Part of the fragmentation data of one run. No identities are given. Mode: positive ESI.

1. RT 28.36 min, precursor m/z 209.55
[80.945,15]; [93.100,14]; [111.145,30]; [121.057,12]; [123.124,9]
[149.032,35]; [151.138,17]; [163.026,29]; [165.199,26]; [173.087,9]
[177.103,63]; [181.195,15]; [191.116,100]; [192.116,28]

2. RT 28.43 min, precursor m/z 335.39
[203.071,12]; [242.215,77]; [243.279,15]; [267.100,37]; [275.228,16]
[277.087,57]; [286.305,46]; [289.207,40]; [291.221,19]; [299.055,25]
[303.172,100]; [304.276,13]; [317.212,90]; [318.308,24]

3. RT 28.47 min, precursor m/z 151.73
[82.877,79]; [89.119,40]; [91.090,29]; [95.106,9]; [107.108,93]
[109.085,56]; [120.082,16]; [122.965,54]; [124.120,10]; [133.069,100]
[134.156,13]; [135.030,20]; [136.069,13]; [137.131,9]

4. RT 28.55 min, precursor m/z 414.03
[171.053,11]; [189.099,12]; [301.171,100]; [302.160,14]

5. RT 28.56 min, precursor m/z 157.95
[81.071,3]; [89.113,100]; [90.940,11]; [102.097,9]; [112.149,2]
[113.043,5]; [115.157,7]; [125.061,79]; [126.026,9]; [129.022,11]
[130.083,4]; [139.067,48]; [140.017,10]; [141.153,22]

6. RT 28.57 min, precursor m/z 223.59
[103.100,13]; [155.090,31]; [162.028,8]; [163.023,16]; [164.994,14]
[177.033,100]; [178.070,25]; [178.990,50]; [180.165,12]; [191.184,80]
[192.223,18]; [205.059,16]; [206.091,34]; [207.080,15]

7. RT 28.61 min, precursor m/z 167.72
[69.025,21]; [82.969,17]; [107.108,11]; [109.047,39]; [121.126,44]
[122.946,24]; [123.927,15]; [135.005,45]; [136.073,23]; [137.025,12]
[138.929,26]; [149.004,100]; [150.081,53]; [151.013,18]

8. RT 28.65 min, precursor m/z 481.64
[329.383,36]; [365.325,36]; [397.462,48]; [406.211,67]; [409.227,26]
[410.399,22]; [413.069,29]; [423.474,63]; [448.353,56]; [449.321,66]
[452.996,27]; [462.374,27]; [463.350,100]; [464.212,21]

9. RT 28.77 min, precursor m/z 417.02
[302.302,31]; [303.261,100]; [304.224,77]; [326.154,24]; [357.171,42]
[359.121,40]; [369.973,48]; [371.211,88]; [372.170,30]; [373.268,30]
[375.411,20]; [385.212,31]; [398.166,79]; [399.215,91]

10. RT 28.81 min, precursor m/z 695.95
[503.322,16]; [519.346,18]; [525.349,100]; [526.341,18]; [561.569,38]
[566.190,33]; [583.265,15]; [619.605,38]; [635.534,19]; [637.504,33]
[662.564,48]; [663.485,59]; [677.115,65]; [678.388,27]

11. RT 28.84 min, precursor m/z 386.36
[273.040,29]; [287.192,56]; [295.230,29]; [317.215,19]; [324.375,76]
[327.220,15]; [339.262,30]; [341.232,21]; [343.147,13]; [345.327,13]
[353.274,25]; [355.334,100]; [367.216,48]; [369.205,24]

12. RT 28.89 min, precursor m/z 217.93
[81.034,34]; [82.889,18]; [91.076,27]; [129.171,15]; [149.054,20]
[157.102,18]; [171.033,35]; [173.050,100]; [175.174,16]; [185.071,18]
[188.991,23]; [199.029,32]; [200.179,58]; [200.962,24]

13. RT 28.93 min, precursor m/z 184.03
[69.056,10]; [86.079,21]; [105.090,12]; [123.105,14]; [125.080,68]
[137.163,8]; [139.150,14]; [141.067,13]; [142.175,12]; [151.012,42]
[152.145,9]; [155.048,9]; [164.973,100]; [166.048,46]

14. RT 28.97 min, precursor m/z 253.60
[123.119,21]; [134.999,18]; [167.068,49]; [179.174,32]; [181.043,32]
[193.010,41]; [195.119,49]; [207.183,63]; [209.168,99]; [211.150,23]
[221.093,52]; [225.178,27]; [235.117,100]; [236.082,21]

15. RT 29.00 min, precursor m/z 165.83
[74.028,3]; [81.001,7]; [93.039,7]; [107.079,3]; [120.114,100]
[121.033,16]; [122.076,3]; [123.112,7]; [133.012,6]; [137.057,6]
[138.110,5]; [146.921,49]; [147.981,18]; [149.142,20]

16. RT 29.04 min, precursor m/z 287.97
[110.989,19]; [142.992,88]; [150.823,38]; [175.076,38]; [197.067,30]
[215.085,20]; [219.037,56]; [227.040,27]; [229.087,23]; [241.080,70]
[243.048,35]; [255.083,28]; [269.171,100]; [270.223,24]

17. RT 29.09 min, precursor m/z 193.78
[91.026,6]; [105.123,11]; [125.028,6]; [132.075,6]; [133.157,13]
[134.942,100]; [136.094,6]; [137.083,6]; [147.148,14]; [149.057,24]
[151.055,11]; [161.070,17]; [175.042,55]; [176.080,20]

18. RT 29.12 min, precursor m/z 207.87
[62.910,8]; [90.999,11]; [121.003,15]; [131.170,9]; [147.074,11]
[149.093,7]; [161.036,12]; [163.139,100]; [164.061,12]; [174.920,49]
[176.042,17]; [189.046,43]; [190.089,16]; [191.039,11]

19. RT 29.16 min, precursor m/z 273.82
[91.028,14]; [106.060,12]; [159.098,14]; [201.073,10]; [204.912,50]
[212.231,26]; [213.162,14]; [215.139,17]; [227.155,32]; [229.164,14]
[241.179,32]; [243.114,11]; [255.110,38]; [256.281,100]

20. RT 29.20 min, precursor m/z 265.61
[135.031,28]; [150.158,8]; [167.035,100]; [179.108,6]; [190.210,6]
[205.093,15]; [207.083,25]; [219.066,28]; [221.106,23]; [233.167,23]
[237.138,9]; [247.078,40]; [248.214,21]; [263.185,6]

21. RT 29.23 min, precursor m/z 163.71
[63.027,7]; [88.990,14]; [95.026,5]; [101.117,6]; [104.997,20]
[107.054,44]; [117.051,5]; [119.129,6]; [119.990,15]; [120.941,100]
[134.979,13]; [144.954,49]; [146.024,12]; [147.092,5]

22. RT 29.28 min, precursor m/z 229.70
[83.039,6]; [108.025,4]; [110.954,13]; [125.030,100]; [127.045,10]
[139.115,6]; [142.909,4]; [161.043,4]; [183.193,16]; [183.812,20]
[185.094,7]; [193.108,4]; [197.143,15]; [211.087,17]

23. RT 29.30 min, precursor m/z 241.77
[151.053,10]; [152.961,26]; [154.969,17]; [168.970,12]; [171.032,11]
[181.064,60]; [195.106,25]; [197.029,60]; [199.136,11]; [209.061,100]
[210.097,26]; [223.082,99]; [224.144,26]; [225.086,17]

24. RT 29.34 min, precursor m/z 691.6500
[435.428,45]; [449.419,33]; [463.392,28]; [464.441,17]; [545.457,22]
[559.427,25]; [571.455,100]; [572.607,30]; [631.409,16]; [632.544,23]
[658.529,19]; [659.585,76]; [672.864,41]; [673.689,33]

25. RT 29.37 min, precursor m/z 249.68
[135.062,13]; [136.099,17]; [163.031,8]; [181.132,11]; [189.097,26]
[191.023,42]; [193.097,8]; [202.940,100]; [205.040,29]; [217.238,23]
[221.083,14]; [223.105,8]; [231.055,44]; [232.099,27]

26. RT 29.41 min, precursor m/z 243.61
[127.087,7]; [128.077,29]; [145.082,100]; [146.156,9]; [171.026,7]
[175.027,37]; [182.949,6]; [197.123,20]; [198.254,6]; [199.138,18]
[211.060,23]; [212.084,5]; [224.986,35]; [226.089,16]

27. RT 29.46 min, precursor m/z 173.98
[83.057,39]; [85.017,55]; [112.927,37]; [114.091,24]; [127.013,26]
[128.160,21]; [128.989,100]; [130.938,93]; [142.946,58]; [145.119,20]
[147.113,26]; [155.089,90]; [155.984,45]; [157.154,52]

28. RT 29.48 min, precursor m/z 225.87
[125.159,23]; [136.856,21]; [159.016,27]; [164.838,57]; [167.172,24]
[179.174,31]; [181.137,73]; [183.044,24]; [193.072,100]; [194.181,47]
[197.085,38]; [207.087,93]; [208.222,39]; [209.026,22]

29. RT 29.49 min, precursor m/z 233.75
[163.104,14]; [164.868,52]; [171.137,23]; [173.199,36]; [175.120,39]
[187.056,74]; [189.086,29]; [190.188,15]; [200.980,38]; [203.047,22]
[205.069,21]; [215.117,100]; [216.129,42]; [217.175,15]

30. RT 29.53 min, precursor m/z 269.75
[181.184,33]; [183.111,31]; [193.097,17]; [197.152,23]; [201.049,40]
[209.055,55]; [211.135,29]; [223.077,33]; [224.987,88]; [233.047,25]
[237.215,100]; [238.137,15]; [251.042,79]; [252.006,22]

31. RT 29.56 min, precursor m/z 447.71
[289.136,43]; [305.158,100]; [324.038,44]; [333.206,29]; [379.116,45]
[387.214,44]; [389.210,62]; [401.081,80]; [403.200,35]; [415.225,56]
[428.387,32]; [429.253,96]; [430.284,39]; [431.184,33]

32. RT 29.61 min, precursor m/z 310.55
[164.983,24]; [221.147,21]; [235.216,21]; [239.180,25]; [251.182,33]
[253.192,29]; [264.117,31]; [267.189,26]; [277.220,28]; [278.165,66]
[279.229,28]; [282.216,32]; [292.201,100]; [293.121,89]

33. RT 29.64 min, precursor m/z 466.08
[292.952,16]; [313.242,23]; [323.315,31]; [376.129,16]; [379.270,17]
[381.316,43]; [385.397,21]; [405.396,23]; [429.012,15]; [433.329,100]
[434.326,45]; [447.389,91]; [448.296,46]; [449.331,26]

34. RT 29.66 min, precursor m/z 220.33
[90.872,93]; [137.118,24]; [148.995,37]; [161.205,22]; [163.044,80]
[165.180,23]; [173.080,52]; [173.997,16]; [175.132,61]; [176.151,19]
[177.005,52]; [189.106,24]; [193.216,16]; [203.139,100]

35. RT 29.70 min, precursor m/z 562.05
[305.277,77]; [329.266,100]; [345.183,48]; [403.375,29]; [419.356,28]
[429.339,45]; [471.325,27]; [501.284,27]; [503.443,40]; [505.355,32]
[515.213,37]; [529.311,78]; [543.293,99]; [544.263,45]

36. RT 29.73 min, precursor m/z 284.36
[165.090,27]; [196.975,54]; [209.249,21]; [211.187,19]; [213.172,24]
[223.156,19]; [225.165,29]; [237.128,61]; [239.167,100]; [241.048,25]
[251.252,99]; [265.234,84]; [266.136,32]; [267.093,42]

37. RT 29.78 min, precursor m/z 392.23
[149.012,100]; [150.083,8]; [167.057,23]; [168.102,2]; [278.981,31]
[280.151,6]; [333.277,2]; [359.183,2]; [374.213,3]

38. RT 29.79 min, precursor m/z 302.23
[187.105,8]; [211.219,11]; [229.076,10]; [240.260,100]; [243.121,10]
[245.108,38]; [255.156,38]; [256.193,12]; [257.176,15]; [269.185,12]
[270.251,9]; [283.107,28]; [284.223,52]; [285.136,14]

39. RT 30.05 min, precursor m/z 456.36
[313.130,6]; [315.167,31]; [316.313,4]; [329.236,21]; [387.086,8]
[409.107,9]; [411.264,8]; [423.393,100]; [424.428,25]; [437.260,20]
[438.152,12]; [439.211,5]; [440.168,18]; [441.316,5]

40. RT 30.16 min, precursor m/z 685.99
[428.418,59]; [429.405,43]; [558.564,48]; [573.476,39]; [597.631,37]
[599.618,35]; [618.613,32]; [627.704,28]; [640.680,28]; [652.572,57]
[653.554,44]; [666.737,78]; [667.521,100]; [668.450,29]

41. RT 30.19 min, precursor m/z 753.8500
[363.164,14]; [364.304,12]; [481.385,21]; [571.731,28]; [619.459,21]
[677.655,27]; [693.527,26]; [695.465,100]; [696.471,16]; [720.530,18]
[721.567,24]; [722.517,19]; [734.651,22]; [735.617,29]

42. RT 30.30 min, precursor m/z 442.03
[171.058,4]; [315.199,70]; [316.322,12]; [383.154,4]; [394.837,3]
[395.469,3]; [397.449,3]; [399.290,100]; [409.426,4]; [413.215,14]
[415.366,3]; [423.228,6]; [424.363,7]; [427.302,3]

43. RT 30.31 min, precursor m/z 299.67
[103.996,18]; [158.182,50]; [180.879,15]; [187.205,18]; [211.019,60]
[225.245,16]; [253.171,23]; [255.068,14]; [256.069,11]; [267.159,11]
[271.088,100]; [272.219,19]; [281.162,18]; [282.219,29]

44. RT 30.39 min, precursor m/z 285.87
[165.058,17]; [195.029,23]; [199.033,29]; [201.214,11]; [217.003,35]
[225.180,16]; [239.036,29]; [240.216,100]; [241.000,50]; [243.178,10]
[249.115,14]; [253.106,23]; [267.059,40]; [268.311,77]

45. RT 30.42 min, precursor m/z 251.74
[134.974,4]; [136.859,5]; [141.052,4]; [163.215,3]; [179.102,5]
[191.075,10]; [193.044,33]; [205.050,14]; [207.087,100]; [208.095,3]
[219.130,11]; [223.148,5]; [233.092,27]; [234.123,6]

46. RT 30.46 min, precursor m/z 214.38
[127.134,17]; [153.187,38]; [154.174,17]; [155.198,18]; [158.105,19]
[168.093,26]; [169.059,53]; [170.159,24]; [171.203,16]; [181.129,100]
[181.986,52]; [183.113,48]; [196.136,62]; [197.086,54]

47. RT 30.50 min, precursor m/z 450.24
[199.122,17]; [215.109,12]; [337.220,100]; [338.304,19]; [377.251,10]
[381.030,10]; [389.297,14]; [391.250,18]; [403.092,11]; [417.293,25]
[418.369,9]; [431.293,14]; [432.402,8]; [433.230,8]

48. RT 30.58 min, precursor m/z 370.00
[215.171,6]; [227.194,9]; [233.295,7]; [237.116,7]; [257.100,11]
[301.146,13]; [309.337,6]; [311.325,9]; [323.101,8]; [324.383,100]
[328.751,6]; [329.397,7]; [337.238,23]; [351.310,13]

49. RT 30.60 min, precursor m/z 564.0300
[291.248,35]; [307.224,20]; [389.294,17]; [488.386,19]; [491.572,16]
[503.450,31]; [505.484,53]; [517.050,26]; [521.297,25]; [531.455,55]
[532.521,18]; [545.360,100]; [546.416,25]; [547.434,27]

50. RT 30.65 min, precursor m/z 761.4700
[478.481,53]; [496.434,23]; [504.405,21]; [522.488,13]; [577.274,14]
[619.439,16]; [620.534,16]; [700.331,18]; [701.490,100]; [702.623,24]
[717.468,48]; [718.436,13]; [719.399,10]; [729.743,20]

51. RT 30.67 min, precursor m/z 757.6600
[551.556,3]; [573.510,16]; [574.588,5]; [697.520,100]; [698.532,19]

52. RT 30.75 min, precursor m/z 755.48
[549.507,3]; [551.614,2]; [571.470,23]; [572.506,11]; [573.620,6]
[695.417,100]; [696.461,35]; [697.451,20]

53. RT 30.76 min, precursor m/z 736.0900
[295.343,16]; [398.456,18]; [437.247,23]; [479.372,27]; [481.588,25]
[492.487,22]; [497.805,20]; [599.252,37]; [611.610,34]; [628.771,16]
[650.621,15]; [676.487,100]; [703.643,78]; [717.411,50]

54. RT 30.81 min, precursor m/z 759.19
[553.607,5]; [573.512,2]; [574.551,6]; [575.544,19]; [698.733,24]
[699.499,100]; [700.341,6]

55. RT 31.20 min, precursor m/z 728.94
[523.490,4]; [544.716,3]; [545.493,15]; [546.517,6]; [669.243,100]
[670.456,24]

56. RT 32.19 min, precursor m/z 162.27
[59.997,100]; [61.085,6]; [84.948,8]; [101.113,4]; [102.040,27]
[102.966,91]; [104.020,4]

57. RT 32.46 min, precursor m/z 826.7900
[571.440,2]; [605.686,2]; [642.428,6]; [643.441,7]; [757.466,12]
[758.522,4]; [759.418,2]; [765.556,9]; [766.495,60]; [767.435,100]
[768.455,42]

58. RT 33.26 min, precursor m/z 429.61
[140.009,19]; [205.202,21]; [292.927,25]; [298.114,30]; [300.271,19]
[301.279,34]; [309.354,47]; [341.093,21]; [353.046,21]; [354.294,43]
[387.323,100]; [388.405,52]; [393.451,19]; [398.216,21]

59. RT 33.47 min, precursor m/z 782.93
[577.643,3]; [598.821,6]; [599.562,29]; [600.618,10]; [722.316,13]
[723.454,100]; [724.464,34]

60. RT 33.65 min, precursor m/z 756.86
[551.624,5]; [571.867,2]; [572.604,6]; [573.581,23]; [574.644,6]
[696.440,38]; [697.483,100]; [698.515,20]

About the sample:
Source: Mus musculus
Instrument: LTQ FT
Time: embryonic day 12.5
Material: limb tissue section
Project: mouse embryo tissue section nanoDESI data dependent collection
